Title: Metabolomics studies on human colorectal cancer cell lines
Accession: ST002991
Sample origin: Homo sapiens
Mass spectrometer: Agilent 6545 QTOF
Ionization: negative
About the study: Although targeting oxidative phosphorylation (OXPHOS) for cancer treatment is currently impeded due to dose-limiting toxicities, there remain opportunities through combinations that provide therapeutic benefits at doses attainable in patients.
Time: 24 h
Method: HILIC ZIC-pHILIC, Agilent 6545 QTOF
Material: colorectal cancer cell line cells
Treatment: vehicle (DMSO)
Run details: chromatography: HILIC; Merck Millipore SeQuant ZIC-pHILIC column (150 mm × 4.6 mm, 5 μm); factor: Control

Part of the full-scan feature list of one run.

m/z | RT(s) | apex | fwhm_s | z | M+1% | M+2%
244.985 | 1817 | 1.8e4 | 4 | - | - | -
130.993 | 1817 | 1.7e4 | 4 | - | - | -
188.051 | 1817 | 1.4e4 | 4 | - | - | -
181.006 | 1817 | 1.4e4 | 4 | - | - | -
194.989 | 1817 | 1.2e4 | 4 | - | - | -
288.994 | 1817 | 1.2e4 | 4 | - | - | -
280.983 | 1817 | 5.7e4 | 5 | 1 | 9 | -
344.978 | 1817 | 4.2e4 | 5 | 1 | 9 | -
281.003 | 1817 | 2.9e4 | 5 | - | - | -
344.999 | 1817 | 2.1e4 | 5 | - | - | -
526.042 | 1819 | 2.8e4 | 7 | 1 | 32 | 15
471.965 | 1819 | 1.5e4 | 16 | - | - | -
234.023 | 1819 | 1.4e4 | 118 | - | - | -
331.000 | 1819 | 1.2e4 | 13 | - | - | -
560.874 | 1819 | 1.2e4 | 115 | - | - | -
94.981 | 1819 | 1.5e5 | 9 | - | - | -
336.898 | 1819 | 3.8e4 | 6 | - | - | -
311.168 | 1819 | 3.5e4 | 9 | 1 | 21 | 6
394.975 | 1819 | 3.4e4 | 9 | 1 | 9 | -
337.905 | 1819 | 2.7e4 | 72 | - | - | -
330.980 | 1819 | 2.3e4 | 9 | 1 | 12 | -
336.919 | 1819 | 1.9e4 | 5 | - | - | -
339.200 | 1819 | 1.8e4 | 11 | 1 | 26 | 11
394.997 | 1819 | 1.7e4 | 11 | 1 | 10 | -
311.188 | 1819 | 1.6e4 | 10 | 1 | 24 | -
164.035 | 1819 | 1.6e4 | 99 | - | - | -
172.958 | 1819 | 1.5e4 | 7 | - | - | -
494.970 | 1819 | 1.4e4 | 66 | - | - | -
297.153 | 1819 | 1.3e4 | 9 | 1 | 21 | -
115.920 | 1819 | 1.2e4 | 18 | - | - | -
396.865 | 1819 | 1.2e4 | 5 | 1 | 31 | 24
252.015 | 1820 | 9.2e4 | 104 | 1 | 25 | 4
435.084 | 1820 | 8.2e4 | 98 | 1 | 23 | 5
94.993 | 1820 | 7.3e4 | 9 | - | - | -
417.074 | 1820 | 5.3e4 | 110 | 1 | 26 | -
252.034 | 1820 | 4.8e4 | 102 | - | - | -
435.107 | 1820 | 4.4e4 | 6 | - | - | -
325.184 | 1820 | 3.0e4 | 93 | 1 | 23 | 9
417.096 | 1820 | 3.0e4 | 14 | - | - | -
76.970 | 1820 | 2.9e4 | 9 | - | - | -
